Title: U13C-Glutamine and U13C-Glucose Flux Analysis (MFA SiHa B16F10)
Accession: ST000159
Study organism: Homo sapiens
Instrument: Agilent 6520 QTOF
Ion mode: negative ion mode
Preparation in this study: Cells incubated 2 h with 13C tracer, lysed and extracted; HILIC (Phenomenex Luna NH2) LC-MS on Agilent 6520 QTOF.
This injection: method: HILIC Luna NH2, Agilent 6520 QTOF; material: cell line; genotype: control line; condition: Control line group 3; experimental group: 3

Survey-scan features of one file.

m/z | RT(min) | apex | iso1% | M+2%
311.470 | 20.68 | 1.0e3 | - | -
547.945 | 20.70 | 2.0e3 | - | -
525.944 | 20.70 | 1.2e3 | - | -
372.861 | 20.70 | 1.2e3 | - | -
529.965 | 20.72 | 1.3e3 | - | -
476.841 | 20.72 | 1.1e3 | - | -
570.943 | 20.75 | 1.4e3 | - | -
254.957 | 20.75 | 1.4e3 | - | -
288.910 | 20.75 | 1.2e3 | - | -
271.098 | 20.75 | 1.1e3 | - | -
380.908 | 20.75 | 1.1e3 | - | -
456.831 | 20.78 | 1.6e3 | - | -
177.034 | 20.78 | 1.5e3 | - | -
255.233 | 20.80 | 1.2e3 | - | -
348.842 | 20.82 | 1.4e3 | - | -
276.875 | 20.82 | 1.2e3 | - | -
330.844 | 20.83 | 1.2e3 | - | -
272.092 | 20.85 | 1.1e3 | - | -
285.047 | 20.88 | 1.5e3 | - | -
254.955 | 20.88 | 1.3e3 | - | -
312.895 | 20.90 | 1.7e3 | - | -
430.831 | 20.92 | 1.8e3 | - | -
414.866 | 20.92 | 1.5e3 | - | -
332.865 | 20.92 | 1.3e3 | - | -
134.935 | 20.93 | 1.3e3 | - | -
271.881 | 20.97 | 1.8e3 | - | -
248.974 | 20.97 | 1.4e3 | - | -
344.031 | 20.98 | 1.4e3 | - | -
193.904 | 20.98 | 1.0e3 | - | -
254.894 | 21.00 | 1.8e3 | - | -
372.865 | 21.00 | 1.3e3 | - | -
250.871 | 21.00 | 1.1e3 | - | -
236.864 | 21.03 | 3.1e3 | - | -
249.020 | 21.03 | 1.4e3 | - | -
196.994 | 21.03 | 1.3e3 | - | -
270.930 | 21.05 | 3.0e3 | - | -
253.023 | 21.12 | 1.5e3 | - | -
236.864 | 21.13 | 2.4e3 | - | -
414.860 | 21.15 | 1.5e3 | - | -
271.881 | 21.18 | 1.6e3 | - | -
348.846 | 21.18 | 1.5e3 | - | -
270.928 | 21.20 | 3.2e3 | - | -
380.903 | 21.20 | 1.1e3 | - | -
176.980 | 21.22 | 2.1e3 | - | -
308.883 | 21.22 | 1.0e3 | - | -
330.846 | 21.23 | 1.5e3 | - | -
288.904 | 21.23 | 1.1e3 | - | -
449.290 | 21.25 | 1.7e3 | - | -
447.274 | 21.27 | 1.1e3 | - | -
254.959 | 21.28 | 1.5e3 | - | -
177.036 | 21.28 | 1.2e3 | - | -
275.106 | 21.30 | 1.2e3 | - | -
248.971 | 21.33 | 1.5e3 | - | -
372.863 | 21.33 | 1.4e3 | - | -
368.807 | 21.33 | 1.2e3 | - | -
534.808 | 21.35 | 1.7e3 | - | -
259.921 | 21.35 | 1.5e3 | - | -
330.899 | 21.37 | 1.9e3 | - | -
254.892 | 21.38 | 1.9e3 | - | -
254.955 | 21.38 | 1.6e3 | - | -
208.072 | 21.38 | 1.1e3 | - | -
393.961 | 21.40 | 3.2e3 | - | -
233.044 | 21.40 | 1.7e3 | - | -
260.919 | 21.40 | 1.2e3 | - | -
358.880 | 21.40 | 1.2e3 | - | -
348.851 | 21.42 | 1.6e3 | - | -
272.090 | 21.42 | 1.2e3 | - | -
431.914 | 21.43 | 1.3e3 | - | -
177.034 | 21.45 | 1.1e3 | - | -
526.999 | 21.47 | 2.4e3 | - | -
330.845 | 21.47 | 1.6e3 | - | -
255.233 | 21.47 | 1.3e3 | - | -
288.909 | 21.48 | 1.9e3 | - | -
195.034 | 21.48 | 1.5e3 | - | -
463.992 | 21.48 | 1.2e3 | - | -
285.047 | 21.50 | 1.4e3 | - | -
312.985 | 21.50 | 1.3e3 | - | -
275.878 | 21.50 | 1.1e3 | - | -
447.034 | 21.52 | 1.2e3 | - | -
442.016 | 21.53 | 2.5e3 | - | -
543.956 | 21.53 | 1.8e3 | - | -
581.922 | 21.55 | 1.2e3 | - | -
428.838 | 21.55 | 1.1e3 | - | -
192.069 | 21.55 | 1.1e3 | - | -
177.036 | 21.57 | 1.3e3 | - | -
271.095 | 21.57 | 1.1e3 | - | -
432.824 | 21.57 | 1.1e3 | - | -
196.994 | 21.60 | 1.1e3 | - | -
364.889 | 21.60 | 1.1e3 | - | -
248.870 | 21.62 | 3.2e3 | - | -
236.865 | 21.62 | 1.9e3 | - | -
308.837 | 21.63 | 2.3e3 | - | -
211.914 | 21.65 | 1.6e3 | - | -
559.938 | 21.65 | 1.6e3 | - | -
374.857 | 21.65 | 1.3e3 | - | -
255.235 | 21.65 | 1.1e3 | - | -
250.874 | 21.67 | 1.3e3 | - | -
272.093 | 21.67 | 1.2e3 | - | -
275.106 | 21.67 | 1.1e3 | - | -
252.868 | 21.67 | 1.1e3 | - | -
413.821 | 21.68 | 1.1e3 | - | -
208.935 | 21.70 | 1.9e3 | - | -
416.269 | 21.70 | 1.3e3 | - | -
330.897 | 21.73 | 1.9e3 | 22 | -
254.957 | 21.73 | 1.7e3 | - | -
272.090 | 21.73 | 1.1e3 | - | -
176.925 | 21.77 | 2.7e3 | - | -
330.846 | 21.78 | 1.7e3 | - | -
353.858 | 21.78 | 1.7e3 | - | -
332.865 | 21.82 | 1.3e3 | - | -
408.825 | 21.83 | 1.1e3 | - | -
233.045 | 21.87 | 1.5e3 | - | -
248.972 | 21.87 | 1.2e3 | - | -
259.922 | 21.90 | 1.7e3 | - | -
236.864 | 21.90 | 1.6e3 | - | -
364.889 | 21.90 | 1.3e3 | - | -
449.289 | 21.92 | 1.6e3 | - | -
255.233 | 21.92 | 1.1e3 | - | -
286.912 | 21.93 | 3.1e3 | - | -
533.812 | 21.93 | 1.2e3 | - | -
330.895 | 21.95 | 1.9e3 | - | -
195.031 | 21.95 | 1.6e3 | - | -
312.892 | 22.00 | 2.2e3 | - | -
254.901 | 22.00 | 2.0e3 | - | -
364.888 | 22.00 | 1.4e3 | - | -
332.870 | 22.00 | 1.2e3 | - | -
254.898 | 22.03 | 2.0e3 | - | -
233.040 | 22.03 | 1.4e3 | - | -
195.031 | 22.05 | 1.7e3 | - | -
517.852 | 22.05 | 1.3e3 | - | -
285.047 | 22.07 | 1.5e3 | - | -
457.833 | 22.12 | 1.3e3 | - | -
550.760 | 22.12 | 1.3e3 | - | -
236.868 | 22.13 | 1.4e3 | - | -
428.837 | 22.13 | 1.1e3 | - | -
330.849 | 22.15 | 1.8e3 | - | -
295.890 | 22.15 | 1.0e3 | - | -
533.815 | 22.17 | 1.5e3 | - | -
275.109 | 22.17 | 1.4e3 | - | -
264.007 | 22.17 | 1.3e3 | - | -
318.887 | 22.18 | 2.0e3 | - | -
475.299 | 22.18 | 1.1e3 | - | -
214.914 | 22.20 | 3.4e3 | - | -
348.849 | 22.22 | 1.7e3 | - | -
416.269 | 22.23 | 1.1e3 | - | -
330.845 | 22.25 | 1.7e3 | - | -
264.012 | 22.28 | 1.1e3 | - | -
150.942 | 22.30 | 1.8e3 | - | -
146.030 | 22.30 | 1.1e3 | - | -
192.070 | 22.30 | 1.0e3 | - | -
491.799 | 22.33 | 1.1e3 | - | -
413.826 | 22.35 | 2.1e3 | - | -
249.018 | 22.37 | 1.3e3 | - | -
236.862 | 22.37 | 1.2e3 | - | -
307.079 | 22.38 | 3.4e3 | - | -
656.785 | 22.38 | 1.2e3 | - | -
330.847 | 22.40 | 2.0e3 | - | -
308.839 | 22.40 | 1.6e3 | - | -
272.089 | 22.42 | 1.6e3 | - | -
196.991 | 22.42 | 1.1e3 | - | -
134.972 | 22.43 | 1.7e3 | - | -
177.033 | 22.43 | 1.2e3 | - | -
120.038 | 22.45 | 1.3e3 | - | -
134.969 | 22.47 | 1.3e3 | - | -
191.020 | 22.47 | 1.1e3 | - | -
211.917 | 22.47 | 1.1e3 | - | -
271.884 | 22.48 | 1.3e3 | - | -
285.094 | 22.48 | 1.0e3 | - | -
516.799 | 22.48 | 1.0e3 | - | -
275.108 | 22.48 | 1.0e3 | - | -
457.830 | 22.52 | 2.8e3 | - | -
492.797 | 22.52 | 1.3e3 | - | -
254.903 | 22.53 | 2.6e3 | - | -
595.780 | 22.53 | 1.3e3 | - | -
254.958 | 22.55 | 2.1e3 | - | -
428.834 | 22.55 | 1.1e3 | - | -
308.078 | 22.57 | 2.2e3 | - | -
198.955 | 22.57 | 1.2e3 | - | -
449.286 | 22.62 | 1.4e3 | - | -
295.888 | 22.63 | 1.2e3 | - | -
452.822 | 22.63 | 1.1e3 | 40 | -
356.993 | 22.65 | 1.5e3 | - | -
350.859 | 22.68 | 3.2e3 | - | -
276.879 | 22.68 | 1.4e3 | - | -
275.106 | 22.70 | 1.1e3 | - | -
272.092 | 22.72 | 1.2e3 | - | -
296.882 | 22.72 | 1.1e3 | - | -
428.838 | 22.73 | 1.1e3 | - | -
220.887 | 22.75 | 1.7e3 | - | -
595.789 | 22.75 | 1.4e3 | - | -
436.969 | 22.77 | 2.2e3 | - | -
399.863 | 22.77 | 1.8e3 | - | -
271.881 | 22.77 | 1.5e3 | - | -
193.051 | 22.77 | 1.0e3 | - | -
691.977 | 22.78 | 3.4e3 | - | -
1030.016 | 22.78 | 2.5e3 | - | -
168.963 | 22.78 | 1.5e3 | - | -
255.232 | 22.80 | 3.3e3 | - | -
283.263 | 22.80 | 1.9e3 | - | -
141.016 | 22.80 | 1.7e3 | - | -
